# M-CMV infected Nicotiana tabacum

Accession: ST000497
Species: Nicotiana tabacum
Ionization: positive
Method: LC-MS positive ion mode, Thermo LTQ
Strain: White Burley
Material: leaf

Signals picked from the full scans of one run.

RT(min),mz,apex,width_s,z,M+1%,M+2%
0.89,160.2,2.0e4,2,-,-,-
0.90,340.2,3.9e4,4,-,-,-
0.90,166.1,2.4e4,14,-,-,-
0.90,246.2,2.8e4,2,-,-,-
0.90,269.2,2.3e4,2,-,-,-
0.90,610.2,1.7e4,3,1,49,30
0.90,320.0,1.6e4,4,-,-,-
0.90,624.2,1.3e4,2,1,51,-
0.91,271.0,6.2e4,1,-,-,-
0.91,209.0,4.6e4,2,-,-,-
0.91,369.1,4.1e4,2,1,14,-
0.91,269.9,3.4e4,2,-,-,-
0.91,413.9,2.1e4,2,1,27,-
0.92,522.1,5.2e4,2,1,28,5
0.92,684.2,2.1e4,2,-,-,-
0.92,132.1,4.0e4,2,-,-,-
0.93,263.1,1.5e4,6,-,-,-
0.94,212.0,6.0e4,2,-,-,-
0.94,341.3,3.4e4,2,-,-,-
0.94,218.2,1.9e4,3,-,-,-
0.94,265.3,1.4e4,4,-,-,-
0.95,144.1,3.1e4,2,-,-,-
0.95,122.0,1.8e4,5,-,-,-
0.96,487.2,4.7e4,1,1,26,-
0.96,190.3,2.3e4,2,-,-,-
0.96,395.2,2.2e4,3,-,-,-
0.96,178.0,1.6e4,9,-,-,-
0.96,235.0,7.7e4,2,1,23,-
0.96,396.0,4.2e4,2,1,24,-
0.96,191.0,4.0e4,2,-,-,-
0.96,234.2,2.6e4,3,-,-,-
0.96,201.1,1.9e4,8,-,-,-
0.96,342.1,1.7e4,3,-,-,-
0.96,251.2,1.4e4,8,-,-,-
0.96,361.0,1.4e4,2,-,-,-
0.97,220.2,5.3e4,2,-,-,-
0.97,300.2,2.1e4,4,-,-,-
0.98,233.1,3.4e4,2,-,-,-
0.98,162.1,2.2e4,11,-,-,-
0.98,208.1,2.0e4,6,-,-,-
0.99,174.1,5.2e4,3,-,-,-
0.99,484.2,2.8e4,2,1,24,-
0.99,117.0,2.1e4,8,-,-,-
0.99,484.4,3.0e4,3,1,23,-
1.00,662.2,1.4e4,3,1,31,18
1.01,217.2,5.1e4,2,-,-,-
1.01,139.1,4.3e4,2,-,-,-
1.01,346.1,2.1e4,2,1,23,-
1.01,219.1,7.3e4,3,-,-,-
1.01,101.0,3.7e4,31,-,-,-
1.01,86.0,3.3e4,2,-,-,-
1.01,278.3,2.8e4,3,-,-,-
1.01,296.0,1.4e4,4,-,-,-
1.01,216.1,1.4e4,12,-,-,-
1.02,295.1,1.6e4,4,-,-,-
1.03,91.0,6.8e4,19,-,-,-
1.04,189.1,7.7e4,2,-,-,-
1.05,192.1,4.7e4,3,-,-,-
1.05,194.2,2.1e4,3,-,-,-
1.06,238.1,4.8e4,4,-,-,-
1.06,196.0,2.9e4,8,-,-,-
1.07,182.0,4.8e4,11,-,-,-
1.07,284.2,1.4e4,4,-,-,-
1.07,447.9,3.0e4,2,-,-,-
1.07,245.2,2.7e4,2,-,-,-
1.07,128.1,2.3e4,2,-,-,-
1.07,295.5,2.3e4,8,-,-,-
1.08,243.0,2.9e4,2,-,-,-
1.08,318.0,2.1e4,2,-,-,-
1.08,296.9,3.3e4,2,-,-,-
1.08,338.2,3.0e4,2,-,-,-
1.09,427.0,3.0e4,2,1,25,13
1.09,222.1,1.9e4,3,-,-,-
1.09,296.0,1.9e4,2,-,-,-
1.10,160.1,2.2e4,2,-,-,-
1.10,515.4,5.0e4,2,1,32,-
1.10,322.0,1.8e4,3,-,-,-
1.11,263.2,4.7e4,2,1,20,-
1.11,392.0,3.5e4,2,1,23,-
1.11,391.2,2.8e4,2,-,-,-
1.11,321.8,2.1e4,3,-,-,-
1.11,414.2,1.8e4,3,-,-,-
1.12,225.9,7.7e4,2,1,14,-
1.12,430.9,5.3e4,2,1,22,-
1.12,142.2,4.3e4,2,-,-,-
1.12,608.9,3.0e4,2,-,-,-
1.12,403.0,2.6e4,2,-,-,-
1.12,213.0,1.8e4,3,-,-,-
1.12,510.0,1.8e4,2,-,-,-
1.12,359.1,1.5e4,3,-,-,-
1.12,402.0,1.4e4,2,-,-,-
1.12,661.8,4.7e4,2,1,13,-
1.12,402.6,3.7e4,3,1,36,-
1.12,175.1,3.0e4,2,-,-,-
1.12,107.1,3.0e4,2,-,-,-
1.12,657.2,1.9e4,2,-,-,-
1.13,301.6,3.9e4,2,-,-,-
1.14,302.2,1.8e4,3,-,-,-
1.14,220.1,1.8e4,2,-,-,-
1.14,295.7,1.6e4,3,-,-,-
